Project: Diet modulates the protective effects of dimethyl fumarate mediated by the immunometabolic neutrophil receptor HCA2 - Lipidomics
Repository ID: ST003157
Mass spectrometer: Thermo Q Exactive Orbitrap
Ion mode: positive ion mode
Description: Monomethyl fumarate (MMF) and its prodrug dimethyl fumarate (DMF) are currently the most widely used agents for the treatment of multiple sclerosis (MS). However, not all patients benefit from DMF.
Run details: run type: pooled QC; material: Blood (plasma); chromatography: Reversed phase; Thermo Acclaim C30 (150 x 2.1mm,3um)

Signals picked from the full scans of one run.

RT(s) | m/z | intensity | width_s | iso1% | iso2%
226 | 355.0678 | 2.9e6 | 8 | - | -
226 | 672.4493 | 9.9e5 | 13 | 89 | -
226 | 870.8859 | 3.9e5 | 11 | - | -
226 | 885.2266 | 3.6e5 | 13 | - | -
229 | 299.2561 | 4.3e5 | 10 | - | -
229 | 346.0074 | 2.7e5 | 13 | - | -
231 | 1139.5362 | 6.3e6 | 19 | 69 | 29
231 | 650.4363 | 6.3e6 | 10 | 45 | 9
231 | 574.3841 | 3.7e6 | 13 | 38 | -
231 | 428.3713 | 2.9e6 | 10 | - | -
231 | 760.5741 | 2.5e6 | 9 | - | -
231 | 1163.5258 | 6.5e5 | 13 | - | -
231 | 596.3652 | 6.0e5 | 10 | - | -
234 | 562.3244 | 7.6e6 | 25 | 37 | -
234 | 600.3998 | 2.8e6 | 9 | - | -
234 | 672.4181 | 1.7e6 | 10 | - | -
234 | 891.3519 | 1.1e6 | 24 | - | -
234 | 913.3326 | 8.1e5 | 10 | - | -
234 | 256.2980 | 4.3e5 | 24 | - | -
236 | 1137.6996 | 8.5e6 | 19 | - | -
236 | 808.0305 | 3.6e6 | 19 | 101 | -
236 | 1139.7072 | 1.7e6 | 19 | - | -
238 | 1628.5712 | 3.3e6 | 9 | - | -
238 | 1019.6997 | 3.3e6 | 12 | 52 | -
238 | 1627.0632 | 2.7e6 | 9 | 176 | -
238 | 628.4954 | 2.3e6 | 9 | - | -
238 | 1045.7138 | 2.1e6 | 16 | - | -
238 | 842.0247 | 1.2e6 | 19 | - | -
238 | 342.3064 | 1.2e6 | 12 | - | -
238 | 809.5340 | 7.2e5 | 14 | - | -
238 | 870.3737 | 7.0e5 | 22 | - | -
238 | 503.2506 | 6.7e5 | 22 | - | -
240 | 1571.0905 | 8.4e6 | 9 | 103 | -
240 | 1596.0816 | 6.4e6 | 9 | - | -
240 | 1085.6848 | 5.5e6 | 15 | 58 | 17
240 | 1365.3869 | 4.4e6 | 14 | 120 | -
240 | 1058.7213 | 2.9e6 | 9 | 102 | -
240 | 540.4453 | 2.4e6 | 11 | - | -
240 | 1662.0602 | 2.4e6 | 12 | - | -
240 | 341.3029 | 2.2e6 | 20 | - | -
243 | 1138.7021 | 4.1e6 | 19 | - | -
243 | 1074.6880 | 3.7e6 | 9 | 67 | -
243 | 1103.7057 | 2.7e6 | 17 | 126 | -
243 | 809.0333 | 1.8e6 | 15 | - | -
243 | 524.2445 | 1.5e6 | 15 | - | -
243 | 1138.2000 | 1.1e6 | 15 | - | -
243 | 1083.7243 | 9.8e5 | 15 | - | -
243 | 447.2853 | 9.0e5 | 12 | - | -
243 | 1099.6941 | 8.3e5 | 16 | - | -
245 | 1095.7279 | 7.2e6 | 15 | 63 | -
245 | 1027.6649 | 2.8e6 | 15 | - | -
245 | 871.5727 | 2.2e6 | 16 | - | -
245 | 452.3927 | 1.8e6 | 8 | - | -
245 | 532.3740 | 1.5e6 | 8 | - | -
245 | 893.5861 | 1.3e6 | 17 | - | -
245 | 622.4061 | 1.0e6 | 14 | - | -
248 | 572.3664 | 7.4e6 | 16 | 36 | -
248 | 614.3385 | 4.4e6 | 15 | 36 | -
248 | 1049.6497 | 1.4e6 | 7 | - | -
248 | 549.3595 | 1.1e6 | 7 | - | -
248 | 784.5752 | 1.0e6 | 7 | - | -
248 | 513.2938 | 8.7e5 | 7 | - | -
248 | 504.3032 | 7.8e5 | 7 | - | -
251 | 544.3363 | 9.4e5 | 15 | 29 | -
251 | 526.2865 | 8.8e5 | 6 | - | -
251 | 914.3377 | 2.9e5 | 6 | - | -
251 | 690.4689 | 2.7e5 | 10 | - | -
251 | 542.3206 | 2.5e5 | 9 | - | -
253 | 576.4009 | 1.4e6 | 10 | 33 | -
254 | 408.3073 | 3.0e6 | 8 | 22 | -
254 | 793.6258 | 2.8e6 | 6 | 54 | -
254 | 771.6438 | 1.7e6 | 6 | 50 | -
254 | 424.2812 | 1.2e6 | 8 | 24 | -
254 | 362.3018 | 1.1e6 | 8 | - | -
254 | 266.1718 | 8.2e5 | 8 | - | -
254 | 406.2916 | 8.0e5 | 8 | 26 | -
254 | 250.1769 | 4.8e5 | 8 | - | -
254 | 1018.6882 | 2.7e5 | 11 | 111 | -
254 | 686.5404 | 2.6e5 | 8 | - | -
256 | 628.1937 | 5.3e6 | 8 | 55 | 42
256 | 366.2185 | 1.9e6 | 8 | 21 | 29
256 | 371.1003 | 4.2e5 | 8 | 33 | -
256 | 355.0688 | 3.6e5 | 9 | - | -
256 | 694.4642 | 3.2e5 | 9 | 59 | -
256 | 656.2248 | 3.1e5 | 8 | - | -
256 | 406.3285 | 2.7e5 | 44 | - | -
256 | 388.2004 | 2.4e5 | 8 | - | -
257 | 508.3759 | 1.2e6 | 11 | 28 | -
257 | 585.2698 | 1.2e6 | 8 | 38 | 8
257 | 299.1380 | 2.7e5 | 8 | - | -
257 | 607.2520 | 2.5e5 | 8 | - | -
257 | 952.6491 | 2.5e5 | 15 | 102 | -
259 | 664.4541 | 5.0e5 | 14 | 36 | -
259 | 440.2918 | 3.2e5 | 8 | 25 | -
259 | 732.4801 | 2.8e5 | 13 | - | -
259 | 598.4877 | 2.5e5 | 6 | 27 | -
262 | 560.3677 | 4.8e6 | 9 | 32 | 5
262 | 532.3732 | 1.1e6 | 11 | 31 | 29
262 | 501.2945 | 9.2e5 | 9 | 22 | -
262 | 473.2996 | 3.4e5 | 11 | 27 | -
262 | 628.3556 | 2.8e5 | 11 | 39 | -
264 | 510.3914 | 9.3e6 | 11 | 30 | 5
264 | 489.3123 | 1.1e6 | 9 | 36 | -
264 | 511.2945 | 8.8e5 | 9 | 31 | -
264 | 466.3286 | 6.4e5 | 9 | 28 | -
264 | 520.3754 | 6.2e5 | 11 | 36 | -
264 | 602.4172 | 5.0e5 | 11 | 36 | -
264 | 564.4018 | 3.8e5 | 11 | 38 | -
265 | 793.6269 | 6.8e6 | 7 | 50 | 14
265 | 771.6450 | 4.1e6 | 7 | 49 | 14
265 | 431.3837 | 2.4e6 | 11 | 26 | 4
265 | 710.1974 | 1.9e6 | 9 | 64 | 44
265 | 362.3022 | 1.3e6 | 11 | 21 | -
265 | 266.1721 | 9.1e5 | 11 | 17 | -
265 | 896.6137 | 8.6e5 | 7 | 57 | -
265 | 536.4072 | 5.0e5 | 11 | 34 | 21
265 | 250.1771 | 4.9e5 | 11 | - | -
265 | 876.6628 | 3.0e5 | 7 | 41 | -
265 | 334.3074 | 2.4e5 | 11 | - | -
268 | 832.6355 | 5.3e5 | 8 | 50 | -
269 | 678.4707 | 2.4e6 | 13 | 42 | 10
269 | 584.4284 | 2.9e5 | 10 | 38 | -
269 | 700.4531 | 2.8e5 | 13 | 43 | -
269 | 468.3450 | 2.4e5 | 11 | - | -
271 | 788.6102 | 6.1e5 | 13 | 46 | -
273 | 744.5842 | 7.3e5 | 9 | 42 | -
275 | 672.4637 | 5.5e5 | 11 | 37 | -
275 | 503.3289 | 4.7e5 | 13 | 29 | -
275 | 562.4235 | 2.9e5 | 11 | 38 | -
275 | 456.4050 | 2.8e5 | 11 | 29 | -
275 | 547.2929 | 2.4e5 | 14 | 34 | -
276 | 700.5582 | 8.5e5 | 8 | 38 | -
279 | 656.5315 | 7.7e5 | 8 | 41 | -
281 | 698.4762 | 5.3e5 | 10 | 44 | -
281 | 955.5897 | 4.9e5 | 10 | 76 | -
281 | 705.5204 | 4.2e5 | 10 | 36 | -
281 | 423.3081 | 2.5e5 | 8 | - | -
281 | 694.4423 | 2.4e5 | 6 | 45 | -
283 | 612.5045 | 6.4e5 | 9 | 36 | -
283 | 720.4575 | 6.2e5 | 9 | 47 | -
283 | 950.6376 | 5.8e5 | 9 | 67 | 22
283 | 560.3686 | 5.1e5 | 10 | - | -
283 | 727.5015 | 5.0e5 | 7 | - | -
283 | 615.4597 | 4.4e5 | 10 | 40 | -
283 | 437.3598 | 3.5e5 | 9 | - | -
283 | 455.3344 | 3.2e5 | 9 | - | -
283 | 704.4865 | 3.0e5 | 10 | 40 | -
284 | 546.3530 | 4.7e6 | 11 | 29 | 5
284 | 487.2793 | 1.0e6 | 11 | 24 | -
284 | 518.3217 | 9.1e5 | 11 | 30 | -
284 | 544.3383 | 6.9e5 | 11 | 35 | -
284 | 1029.6762 | 5.1e5 | 11 | 62 | 22
284 | 542.3214 | 4.6e5 | 11 | 24 | -
284 | 656.4719 | 2.8e5 | 7 | - | -
284 | 459.2479 | 2.6e5 | 11 | - | -
287 | 790.5590 | 1.1e6 | 13 | 48 | 15
287 | 812.5418 | 7.4e5 | 13 | 48 | -
287 | 568.4778 | 6.3e5 | 9 | 29 | -
287 | 626.4146 | 3.4e5 | 6 | - | -
288 | 578.4170 | 5.6e6 | 10 | 34 | 7
288 | 641.4622 | 3.8e6 | 8 | 36 | -
288 | 600.3991 | 3.5e6 | 8 | 34 | -
288 | 515.3102 | 2.4e6 | 8 | 26 | -
288 | 590.3574 | 7.4e5 | 8 | 26 | -
288 | 642.3709 | 5.1e5 | 10 | 33 | -
288 | 838.5592 | 4.4e5 | 15 | 50 | -
288 | 541.3257 | 3.6e5 | 8 | - | -
288 | 860.5388 | 2.5e5 | 15 | 52 | 94
288 | 582.3883 | 2.5e5 | 8 | - | -
290 | 644.4251 | 1.1e7 | 8 | 35 | 8
290 | 619.4803 | 3.3e6 | 12 | 41 | 6
290 | 702.2127 | 1.7e6 | 9 | 69 | 49
290 | 788.5437 | 1.1e6 | 19 | 35 | -
290 | 524.4510 | 8.3e5 | 8 | - | -
290 | 712.4126 | 5.9e5 | 8 | - | -
290 | 810.5254 | 5.8e5 | 11 | 45 | -
290 | 413.2653 | 5.5e5 | 11 | - | -
290 | 534.3912 | 4.2e5 | 12 | 48 | -
290 | 660.3988 | 4.1e5 | 8 | - | -
290 | 585.3516 | 3.7e5 | 8 | - | -
290 | 836.5387 | 3.2e5 | 12 | - | -
290 | 1034.6578 | 3.0e5 | 23 | - | -
290 | 725.5188 | 2.9e5 | 13 | - | -
290 | 816.5736 | 2.4e5 | 25 | 41 | -
292 | 667.4778 | 6.3e5 | 7 | 33 | -
292 | 379.2809 | 4.2e5 | 9 | - | -
294 | 645.4958 | 1.2e6 | 15 | 43 | -
294 | 480.4252 | 5.3e5 | 9 | - | -
296 | 371.3148 | 2.9e5 | 7 | - | -
297 | 393.2967 | 3.9e6 | 9 | 26 | -
297 | 1316.7313 | 4.4e5 | 11 | 70 | -
297 | 416.3726 | 3.0e5 | 9 | - | -
300 | 604.4331 | 1.7e6 | 11 | 35 | -
300 | 419.3722 | 3.2e5 | 9 | - | -
300 | 818.5186 | 2.7e5 | 23 | - | -
300 | 401.3406 | 2.7e5 | 7 | - | -
301 | 999.5762 | 2.4e6 | 10 | 64 | 25
301 | 473.3171 | 1.8e6 | 7 | 32 | -
301 | 369.3508 | 1.5e6 | 10 | 28 | -
301 | 511.2822 | 1.3e6 | 12 | 30 | -
301 | 552.3090 | 1.2e6 | 10 | 30 | -
301 | 1006.6612 | 1.1e6 | 7 | 63 | -
301 | 579.2698 | 8.1e5 | 12 | 31 | -
301 | 1067.5636 | 7.5e5 | 10 | 64 | -
301 | 1011.6136 | 7.0e5 | 7 | 55 | -
301 | 495.2992 | 5.7e5 | 10 | - | -
301 | 368.4243 | 5.2e5 | 10 | - | -
301 | 784.2146 | 4.7e5 | 7 | - | -
301 | 518.3750 | 4.6e5 | 5 | - | -
301 | 814.5595 | 4.6e5 | 23 | 42 | -
301 | 443.1019 | 4.1e5 | 10 | - | -
301 | 1135.5510 | 3.8e5 | 7 | 64 | -
301 | 968.6216 | 3.1e5 | 66 | - | -
301 | 878.2677 | 2.6e5 | 12 | 55 | -
301 | 1023.6540 | 2.5e5 | 53 | - | -
301 | 809.5128 | 2.4e5 | 52 | - | -
301 | 853.5392 | 2.4e5 | 49 | - | -
303 | 647.2575 | 6.6e5 | 12 | 29 | -
303 | 866.2189 | 3.3e5 | 6 | 65 | 62
303 | 1187.6900 | 2.9e5 | 8 | - | -
303 | 631.1634 | 2.6e5 | 10 | 58 | -
303 | 809.7135 | 2.4e5 | 25 | - | -
305 | 715.2449 | 2.4e5 | 12 | 40 | -
307 | 489.3132 | 3.5e5 | 9 | - | -
312 | 621.4969 | 3.8e5 | 10 | - | -
312 | 389.9729 | 2.8e5 | 116 | - | -
313 | 934.6408 | 5.9e6 | 9 | 62 | 19
313 | 939.5954 | 4.7e6 | 9 | 63 | 24
313 | 955.5692 | 4.5e6 | 9 | 62 | 25
313 | 633.4965 | 5.0e5 | 10 | 38 | -
313 | 1023.9063 | 3.3e5 | 29 | - | -
313 | 948.7197 | 3.3e5 | 9 | - | -
313 | 979.6276 | 3.2e5 | 33 | - | -
313 | 1034.9133 | 2.8e5 | 25 | - | -
313 | 1012.6493 | 2.7e5 | 29 | - | -
313 | 426.3360 | 2.6e5 | 9 | - | -
315 | 904.6932 | 5.3e5 | 9 | - | -
315 | 1024.1573 | 4.6e5 | 29 | - | -
315 | 1001.8932 | 3.8e5 | 50 | 109 | -
315 | 536.4072 | 3.1e5 | 11 | - | -
315 | 908.3246 | 2.4e5 | 16 | 67 | -
315 | 897.5663 | 2.4e5 | 42 | - | -
317 | 592.4335 | 4.9e5 | 14 | 37 | -
317 | 947.3631 | 4.4e5 | 52 | - | -
317 | 1047.1777 | 3.5e5 | 25 | - | -
317 | 1012.8996 | 3.5e5 | 46 | 108 | -
317 | 1035.1640 | 2.8e5 | 27 | - | -
320 | 860.6670 | 7.5e5 | 8 | 42 | -
320 | 1024.4078 | 3.5e5 | 50 | - | -
320 | 1046.1700 | 2.5e5 | 48 | - | -
320 | 1035.4147 | 2.4e5 | 57 | 173 | -
320 | 832.5456 | 2.4e5 | 31 | - | -
322 | 564.4386 | 1.3e6 | 13 | 30 | -
322 | 566.4180 | 1.2e6 | 13 | 32 | -
322 | 1002.1439 | 4.6e5 | 49 | - | -
322 | 1024.6610 | 4.1e5 | 31 | 133 | -
322 | 494.3605 | 2.8e5 | 8 | - | -
322 | 877.8297 | 2.8e5 | 55 | - | -
323 | 538.4230 | 3.8e6 | 14 | 30 | 5
323 | 816.6411 | 8.9e5 | 8 | 50 | -
323 | 979.8801 | 4.9e5 | 36 | 92 | -
323 | 560.4050 | 4.4e5 | 10 | 33 | -
323 | 1047.4281 | 2.7e5 | 25 | - | -
323 | 663.5071 | 2.5e5 | 11 | - | -
323 | 1057.9333 | 2.5e5 | 29 | - | -
325 | 958.1182 | 6.1e5 | 44 | - | -
325 | 990.8867 | 5.6e5 | 28 | 85 | -
325 | 969.1247 | 5.4e5 | 36 | - | -
325 | 958.3692 | 5.2e5 | 38 | - | -
325 | 980.1312 | 5.2e5 | 33 | 116 | -
325 | 935.8542 | 4.7e5 | 40 | 84 | -
325 | 1013.1508 | 4.0e5 | 33 | 116 | -
325 | 1036.4219 | 3.7e5 | 26 | - | -
325 | 1035.6674 | 3.4e5 | 28 | 124 | -
325 | 990.6353 | 3.0e5 | 25 | 187 | -
325 | 424.3205 | 2.6e5 | 6 | - | -
327 | 772.6149 | 1.1e6 | 11 | 48 | -
327 | 1003.1514 | 6.8e5 | 34 | 19 | -
327 | 1002.9004 | 6.7e5 | 32 | 79 | -
327 | 1013.9068 | 6.3e5 | 32 | 75 | -
327 | 1024.9133 | 5.3e5 | 25 | 72 | -
327 | 855.0616 | 3.6e5 | 54 | - | -
327 | 821.7897 | 2.6e5 | 28 | - | -
327 | 963.6301 | 2.5e5 | 37 | - | -
328 | 451.3390 | 8.5e5 | 9 | - | -
328 | 832.7958 | 2.5e5 | 32 | - | -
330 | 700.4922 | 5.1e5 | 11 | 42 | -
330 | 968.8734 | 4.9e5 | 37 | 117 | -
330 | 957.8669 | 4.6e5 | 38 | - | -
330 | 925.3499 | 4.0e5 | 50 | - | -
330 | 903.0858 | 3.5e5 | 55 | - | -
330 | 913.8405 | 3.5e5 | 44 | - | -
330 | 866.0679 | 3.2e5 | 52 | - | -
330 | 496.3759 | 2.5e5 | 9 | - | -
331 | 728.5884 | 1.5e6 | 10 | 47 | -
331 | 776.2325 | 1.3e6 | 8 | 67 | 57
331 | 959.1255 | 9.1e5 | 35 | - | -
331 | 981.1385 | 8.4e5 | 36 | - | -
331 | 947.8678 | 8.2e5 | 35 | 23 | -
331 | 991.8937 | 8.0e5 | 33 | 78 | -
331 | 914.0921 | 5.2e5 | 47 | - | -
331 | 590.4544 | 4.8e5 | 12 | - | -
331 | 946.8603 | 4.5e5 | 37 | - | -
331 | 510.4516 | 4.1e5 | 11 | - | -
331 | 877.3260 | 4.1e5 | 52 | - | -
331 | 1003.6547 | 4.1e5 | 41 | - | -
331 | 946.6098 | 3.5e5 | 36 | 174 | -
331 | 1036.6738 | 3.4e5 | 43 | - | -
331 | 915.3510 | 3.3e5 | 42 | - | -
331 | 935.6017 | 3.0e5 | 50 | 169 | -
331 | 924.5950 | 2.9e5 | 75 | 171 | -
331 | 790.5601 | 2.9e5 | 11 | - | -
331 | 799.7760 | 2.6e5 | 31 | - | -
331 | 843.8025 | 2.4e5 | 37 | - | -
334 | 980.8872 | 8.1e5 | 34 | 81 | -
334 | 936.8613 | 7.2e5 | 35 | - | -
334 | 969.6289 | 6.9e5 | 41 | 109 | -
334 | 959.3766 | 6.0e5 | 28 | - | -
334 | 981.6415 | 4.5e5 | 43 | - | -
334 | 1031.0064 | 3.3e5 | 30 | - | -
334 | 902.8338 | 3.2e5 | 44 | - | -
334 | 484.4357 | 3.0e5 | 10 | - | -
334 | 810.7830 | 2.7e5 | 37 | - | -
334 | 870.0662 | 2.5e5 | 27 | - | -
336 | 684.5620 | 1.3e6 | 9 | 44 | -
336 | 926.6093 | 3.0e5 | 37 | - | -
338 | 925.8550 | 5.9e5 | 37 | 83 | -
338 | 948.3704 | 5.5e5 | 37 | - | -
338 | 1001.3210 | 3.7e5 | 29 | 181 | -
340 | 915.1002 | 5.5e5 | 37 | 56 | -
340 | 910.3451 | 2.5e5 | 44 | 87 | -
342 | 640.5358 | 1.3e6 | 9 | 38 | -
342 | 774.5645 | 1.2e6 | 31 | 44 | -
342 | 958.8740 | 9.0e5 | 39 | 28 | -
342 | 937.1130 | 8.9e5 | 28 | - | -
342 | 441.2971 | 7.9e5 | 32 | 28 | -
342 | 624.4470 | 7.8e5 | 9 | - | -
342 | 986.6458 | 5.3e5 | 28 | 116 | -
342 | 937.3641 | 5.1e5 | 33 | - | -
342 | 811.0353 | 4.5e5 | 61 | - | -
342 | 853.6432 | 4.5e5 | 9 | - | -
342 | 903.5898 | 4.5e5 | 52 | 100 | -
342 | 924.8474 | 4.4e5 | 42 | - | -
342 | 844.0548 | 4.4e5 | 59 | 152 | -
342 | 888.3326 | 4.3e5 | 28 | 55 | -
342 | 937.6164 | 4.3e5 | 27 | - | -
342 | 957.2953 | 4.2e5 | 32 | 183 | -
342 | 914.3434 | 4.2e5 | 40 | 167 | -
342 | 971.9701 | 3.8e5 | 32 | 190 | -
342 | 892.0792 | 3.7e5 | 51 | 109 | -
342 | 903.3369 | 3.6e5 | 50 | 130 | -
342 | 881.0728 | 3.3e5 | 47 | 87 | -
342 | 910.5968 | 2.9e5 | 51 | 72 | -
342 | 1030.6719 | 2.8e5 | 37 | - | -
342 | 900.0932 | 2.7e5 | 23 | - | -
342 | 1199.1109 | 2.7e5 | 35 | 126 | -
342 | 899.3386 | 2.6e5 | 53 | 68 | -
345 | 755.5608 | 5.5e6 | 10 | 48 | 14
345 | 782.4974 | 3.4e6 | 10 | 50 | 15
345 | 760.5160 | 3.2e6 | 10 | 49 | -
345 | 480.2778 | 2.4e6 | 8 | 22 | -
345 | 738.5342 | 1.6e6 | 10 | 41 | -
345 | 498.2885 | 1.2e6 | 8 | - | -
345 | 850.4852 | 1.1e6 | 10 | 52 | -
345 | 918.4726 | 7.2e5 | 10 | 54 | -
345 | 462.2671 | 7.1e5 | 8 | - | -
345 | 855.3129 | 6.8e5 | 47 | - | -
345 | 816.5749 | 6.6e5 | 32 | - | -
345 | 796.5484 | 6.4e5 | 16 | 48 | -
345 | 926.1065 | 6.3e5 | 42 | - | -
345 | 877.5767 | 5.7e5 | 46 | 37 | -
345 | 750.5083 | 4.9e5 | 13 | - | -
345 | 942.6200 | 4.9e5 | 34 | 118 | -
345 | 892.8352 | 4.7e5 | 29 | - | -
345 | 818.5897 | 4.7e5 | 26 | 43 | -
345 | 737.4817 | 4.4e5 | 10 | - | -
345 | 780.5540 | 4.0e5 | 15 | - | -
345 | 891.8275 | 3.7e5 | 45 | 73 | -
345 | 870.8213 | 3.6e5 | 32 | - | -
345 | 1155.0840 | 3.5e5 | 30 | 43 | -
345 | 1015.9960 | 3.4e5 | 26 | 153 | -
345 | 309.2783 | 3.0e5 | 81 | - | -
345 | 877.0747 | 2.9e5 | 51 | 73 | -
345 | 878.3349 | 2.7e5 | 23 | - | -
345 | 1140.7436 | 2.7e5 | 44 | - | -
345 | 871.0757 | 2.7e5 | 35 | - | -
345 | 1125.7338 | 2.6e5 | 47 | - | -
345 | 837.5496 | 2.5e5 | 57 | - | -
345 | 1168.4170 | 2.4e5 | 32 | 91 | 77
348 | 672.4579 | 1.2e7 | 12 | 40 | 9
348 | 669.4945 | 9.8e6 | 13 | 39 | 7
348 | 776.5800 | 1.3e6 | 12 | 33 | -
348 | 596.5099 | 7.5e5 | 8 | - | -
348 | 822.5655 | 6.3e5 | 10 | 64 | -
348 | 820.5478 | 5.8e5 | 17 | 59 | 106
348 | 610.4207 | 5.4e5 | 10 | - | -
348 | 546.3531 | 4.6e5 | 15 | - | -
348 | 613.3843 | 4.2e5 | 10 | - | -
348 | 838.5590 | 4.0e5 | 17 | 53 | -
348 | 888.0812 | 3.6e5 | 51 | 132 | -
